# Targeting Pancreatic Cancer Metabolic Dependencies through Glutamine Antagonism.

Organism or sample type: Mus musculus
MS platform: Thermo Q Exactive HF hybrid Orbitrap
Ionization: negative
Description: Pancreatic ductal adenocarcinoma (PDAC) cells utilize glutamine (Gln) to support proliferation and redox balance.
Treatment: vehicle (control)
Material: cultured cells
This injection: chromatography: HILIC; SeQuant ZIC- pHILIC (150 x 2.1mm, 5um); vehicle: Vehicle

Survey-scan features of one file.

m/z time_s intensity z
89.008 6 2.1e5 -
255.233 8 1.9e7 1
281.248 8 1.3e7 1
283.264 8 8.9e6 1
157.122 8 4.0e6 1
253.217 8 3.4e6 1
80.964 8 3.3e6 -
227.201 8 2.8e6 1
111.019 8 1.8e6 -
134.046 8 1.7e6 -
87.044 8 1.4e6 -
179.055 8 1.3e6 1
303.232 8 1.2e6 1
85.028 8 1.1e6 -
98.024 8 9.9e5 -
279.232 8 9.0e5 1
73.028 8 7.7e5 -
88.039 8 6.4e5 1
125.034 8 6.1e5 -
102.055 8 6.0e5 -
74.024 8 5.1e5 -
129.091 8 4.7e5 -
149.046 8 4.3e5 -
96.968 8 4.1e5 -
135.044 8 4.0e5 -
94.028 8 3.2e5 -
241.217 8 3.1e5 1
71.013 8 3.0e5 -
297.243 8 2.6e5 1
305.247 8 2.6e5 1
127.050 8 2.6e5 -
269.248 8 2.2e5 -
269.211 8 2.1e5 -
309.279 8 2.1e5 -
94.979 9 6.0e6 -
93.000 9 2.0e6 -
114.933 9 1.8e6 -
233.154 9 1.2e6 1
93.033 9 8.3e5 1
114.901 9 5.2e5 -
128.034 9 4.9e5 -
199.169 9 4.0e5 1
126.904 9 3.7e5 -
162.959 9 3.7e5 -
142.025 9 3.1e5 -
91.039 9 2.7e5 -
124.039 9 2.5e5 -
122.023 9 2.5e5 -
219.175 10 2.1e6 1
165.040 10 4.6e5 -
215.009 10 2.3e5 -
91.021 14 5.8e6 -
92.020 14 2.1e5 -
74.990 16 5.8e5 -
106.040 30 5.5e6 1
132.056 30 7.6e5 1
145.051 30 4.4e5 1
121.051 30 4.3e5 -
131.035 30 2.3e5 -
120.056 30 2.2e5 -
133.051 30 2.0e5 -
171.067 30 2.0e5 -
135.970 70 2.8e5 -
107.035 77 2.2e6 -
109.039 77 7.4e5 -
145.051 77 5.4e5 -
83.024 77 4.9e5 -
91.029 77 4.3e5 -
131.035 77 3.5e5 -
92.024 77 3.3e5 -
133.051 77 3.1e5 -
82.040 77 2.7e5 -
163.062 77 2.7e5 1
120.055 77 2.3e5 -
148.050 77 1.9e5 -
105.935 101 3.5e5 -
128.009 121 2.7e6 -
172.957 121 3.1e5 -
170.996 127 2.7e5 -
145.051 129 3.4e5 1
123.901 132 4.7e5 -
788.543 134 1.3e6 1
760.512 134 5.7e5 1
465.304 136 2.2e6 1
786.527 136 4.9e5 1
393.768 136 4.5e5 2
861.548 138 1.1e6 1
773.532 138 9.7e5 1
885.547 138 9.2e5 1
747.517 138 4.2e5 1
745.500 138 3.1e5 1
883.531 138 3.1e5 1
819.516 138 2.2e5 1
485.282 140 1.5e6 1
887.563 140 8.5e5 1
365.342 140 6.3e5 1
367.357 140 4.4e5 1
859.531 140 3.4e5 1
114.935 142 7.5e5 -
534.488 142 7.2e5 1
337.310 142 5.6e5 1
311.295 142 3.5e5 -
116.933 142 2.4e5 -
165.040 142 2.3e5 -
339.326 142 2.1e5 1
536.503 144 1.2e6 1
336.326 144 8.1e5 1
846.584 144 3.6e5 -
792.537 144 3.3e5 -
820.569 146 4.0e5 -
339.199 146 2.8e5 -
646.612 146 2.6e5 -
331.263 146 2.6e5 -
287.237 146 2.2e5 -
309.279 148 3.9e6 1
307.264 148 2.1e6 1
329.248 148 2.3e5 -
283.349 150 3.4e5 1
341.305 151 2.2e6 -
343.321 151 7.8e5 1
281.333 151 7.1e5 1
327.232 151 3.5e5 1
295.263 151 2.5e5 1
355.284 151 2.1e5 -
281.248 153 4.5e7 1
283.264 153 2.1e7 1
374.244 153 3.8e6 1
303.232 153 3.0e6 1
305.248 153 2.8e6 1
325.183 153 8.3e5 1
311.168 153 6.9e5 1
265.147 153 6.7e5 1
389.326 153 5.3e5 1
415.342 153 2.4e5 -
297.152 153 2.4e5 -
644.597 153 2.4e5 1
281.162 155 7.3e5 1
255.158 155 6.5e5 1
283.176 155 3.4e5 1
313.274 155 2.7e5 1
524.298 155 2.3e5 1
255.233 157 3.9e7 1
315.290 157 3.0e6 1
279.233 157 2.1e6 1
267.232 157 5.1e5 1
114.935 157 4.2e5 -
269.248 157 4.1e5 1
342.308 157 3.6e5 1
818.552 157 3.5e5 -
241.216 157 3.0e5 1
253.217 159 1.2e7 1
305.175 159 4.6e5 1
297.243 159 2.1e5 1
227.201 160 6.4e6 1
225.185 160 4.9e5 1
621.302 160 2.8e5 1
121.932 160 2.0e5 -
293.176 162 6.9e6 1
106.040 162 4.8e6 1
107.035 162 1.9e6 -
599.319 162 1.0e6 1
236.105 162 7.9e5 1
281.164 162 5.7e5 -
255.308 162 5.1e5 1
281.336 162 4.9e5 1
283.178 162 2.6e5 -
283.352 162 2.2e5 -
199.170 164 5.9e5 1
221.154 164 4.6e5 -
132.055 164 2.8e5 -
116.927 164 2.4e5 -
598.306 164 2.4e5 -
145.051 164 2.2e5 -
91.029 164 2.0e5 -
293.021 166 3.9e5 1
204.088 167 2.7e6 1
522.282 167 4.6e5 1
309.170 167 3.4e5 1
171.138 168 1.2e6 1
597.303 168 8.3e5 -
83.024 170 2.5e5 -
109.039 170 2.5e5 -
255.161 171 2.2e5 -
157.122 172 4.3e6 1
436.282 172 3.1e5 -
582.339 172 2.6e5 -
188.111 172 2.4e5 -
236.078 172 2.3e5 -
478.292 172 2.2e5 1
165.040 177 3.1e5 -
94.996 177 2.9e5 -
143.107 180 6.1e5 1
353.233 182 4.4e5 1
182.009 182 2.7e5 1
114.935 189 5.5e5 -
132.056 194 2.5e5 -
109.039 194 2.4e5 -
83.024 194 2.1e5 -
237.124 196 3.4e5 1
129.055 199 5.7e5 1
202.108 199 4.2e5 1
115.075 199 2.9e5 -
236.092 199 2.3e5 -
248.973 200 1.2e6 -
112.963 203 4.0e5 -
112.984 205 1.8e7 1
68.995 205 4.3e6 1
123.901 205 7.2e5 -
112.963 208 4.1e5 -
113.006 208 3.4e5 -
125.899 215 2.6e5 -
109.039 220 2.3e5 -
166.981 222 1.3e6 1
132.867 224 2.6e5 -
165.978 228 3.6e7 1
166.978 228 2.8e5 1
165.939 230 6.2e5 1
806.589 230 2.1e5 1
106.040 232 3.0e6 1
107.035 232 1.4e6 1
132.055 232 2.9e5 -
165.940 236 2.9e5 -
353.048 246 3.6e5 1
125.899 248 3.1e5 -
131.020 248 2.6e5 -
128.016 251 1.9e5 -
190.054 260 5.9e5 -
116.927 260 1.9e5 -
121.040 268 2.4e6 1
125.899 280 2.6e5 -
133.991 321 2.8e5 -
111.019 337 3.7e6 1
196.040 343 1.1e6 1
192.033 344 9.5e5 1
217.119 357 4.9e5 1
87.008 365 2.0e5 -
134.046 373 1.2e6 1
218.103 374 1.5e6 1
110.975 378 3.3e5 -
135.970 379 2.3e5 -
298.093 384 2.7e5 1
119.994 388 2.7e6 1
130.050 390 2.6e5 -
107.035 391 3.7e5 -
194.024 394 2.5e5 -
110.997 397 2.0e5 -
190.071 398 1.9e6 1
306.057 400 7.4e5 1
146.045 400 3.9e5 1
110.998 401 2.8e5 1
265.043 401 2.2e5 1
327.023 402 2.0e5 1
111.019 404 1.1e7 1
82.953 404 8.2e5 -
84.950 404 2.7e5 -
487.130 405 4.5e5 1
243.062 406 6.1e6 1
279.038 406 7.5e5 1
372.079 406 3.3e5 1
495.116 406 2.2e5 -
111.039 408 2.6e5 1
408.140 409 5.8e5 1
164.071 411 4.3e6 1
418.167 411 4.5e5 1
135.002 411 2.4e5 -
174.098 412 3.4e6 -
170.020 414 2.2e5 -
379.100 415 6.6e5 1
139.006 415 3.2e5 -
135.030 420 1.9e7 1
92.024 420 6.1e5 1
157.012 422 5.4e5 -
199.037 422 5.0e5 -
293.051 422 4.2e5 1
160.060 423 6.8e5 1
89.038 423 2.3e5 -
135.058 425 4.0e5 1
89.038 427 5.4e5 1
203.103 427 2.6e5 1
91.039 429 1.6e6 1
71.013 429 3.9e5 -
135.059 429 1.9e5 -
89.008 430 8.6e5 1
189.057 430 3.9e5 1
89.023 434 3.1e7 1
146.045 437 5.6e5 1
89.038 438 8.0e5 -
166.053 440 4.2e6 -
128.009 440 3.3e6 1
187.041 442 3.9e6 -
186.045 442 8.6e5 -
130.086 445 7.1e6 1
137.103 445 3.7e6 -
105.935 445 3.9e5 -
172.957 446 4.8e5 -
89.008 446 2.5e5 -
170.996 447 3.2e5 1
193.071 447 2.4e5 1
357.089 450 2.1e6 1
107.035 454 2.1e5 -
128.060 458 4.5e5 1
92.024 458 2.1e5 -
106.040 459 8.9e5 -
535.153 459 6.9e5 -
266.993 459 5.2e5 -
289.055 459 2.8e5 -
267.151 460 7.1e5 1
396.115 460 2.3e5 -
135.058 460 1.9e5 -
268.070 462 2.3e5 -
267.073 463 4.4e7 1
135.030 463 8.6e6 1
268.072 463 2.7e5 -
128.034 464 2.3e7 1
134.048 464 3.3e5 -
330.069 466 2.2e6 1
267.153 466 6.9e5 1
92.024 466 2.1e5 -
106.040 467 8.6e5 -
107.035 467 3.1e5 -
111.019 467 2.9e5 -
352.050 467 2.6e5 -
128.060 469 5.2e5 -
131.089 470 2.2e5 -
146.965 472 9.8e5 -
128.009 472 2.1e5 -
106.040 475 9.0e5 -
128.061 475 2.5e5 -
106.040 484 5.5e5 -
148.043 487 1.5e6 1
154.057 490 2.2e6 -
203.082 490 7.4e5 -
146.045 492 5.7e6 1
74.024 492 2.8e5 -
116.034 494 3.5e5 -
126.904 503 3.0e5 -
139.006 505 2.4e5 -
242.078 507 1.3e6 1
128.009 508 4.5e6 1
151.025 518 5.4e6 1
243.062 518 4.7e5 -
127.075 518 2.5e5 -
171.065 520 9.6e5 1
150.041 523 1.6e6 1
106.040 525 2.1e5 -
219.098 538 2.5e5 1
116.070 541 4.0e6 1
122.084 542 2.3e6 -
106.040 542 2.1e5 -
282.084 547 6.5e6 1
304.066 547 2.8e5 1
114.055 555 2.7e6 1
120.069 555 1.5e6 -
175.071 561 4.0e5 -
106.040 565 3.1e5 -
364.058 572 2.8e5 -
391.153 572 2.2e5 1
180.066 574 5.3e6 1
190.093 575 4.2e6 -
354.031 575 4.0e5 1
393.149 575 3.1e5 1
202.048 575 3.0e5 1
212.075 576 2.1e5 -
205.082 577 1.6e6 1
246.109 577 2.4e5 1
190.072 577 2.0e5 1
170.996 580 4.7e5 -
106.040 585 3.3e5 -
105.935 594 5.1e5 -
135.029 595 3.9e6 1
106.040 597 3.4e5 -
76.969 598 9.5e5 -
383.113 599 2.6e5 1
245.043 603 5.8e6 1
107.933 604 2.1e5 -
164.038 607 9.0e5 -
172.957 609 1.8e6 -
211.001 609 3.3e5 1
346.055 609 3.1e5 1
154.946 611 8.5e5 -
145.061 612 4.0e5 1
165.018 613 2.0e5 -
123.901 620 1.3e6 -
125.899 620 8.3e5 -
181.071 621 7.9e6 1
203.053 621 4.1e5 1
371.136 624 1.6e6 1
106.040 624 6.7e5 -
370.139 626 2.6e5 -
165.039 627 5.7e5 -
217.105 627 2.8e5 1
217.048 630 1.5e7 1
136.862 630 7.0e5 -
169.833 630 2.1e5 -
134.864 631 2.5e6 -
290.087 631 5.0e5 1
285.045 632 2.3e6 1
245.043 632 1.0e6 1
284.048 632 4.5e5 -
363.022 632 2.4e5 1
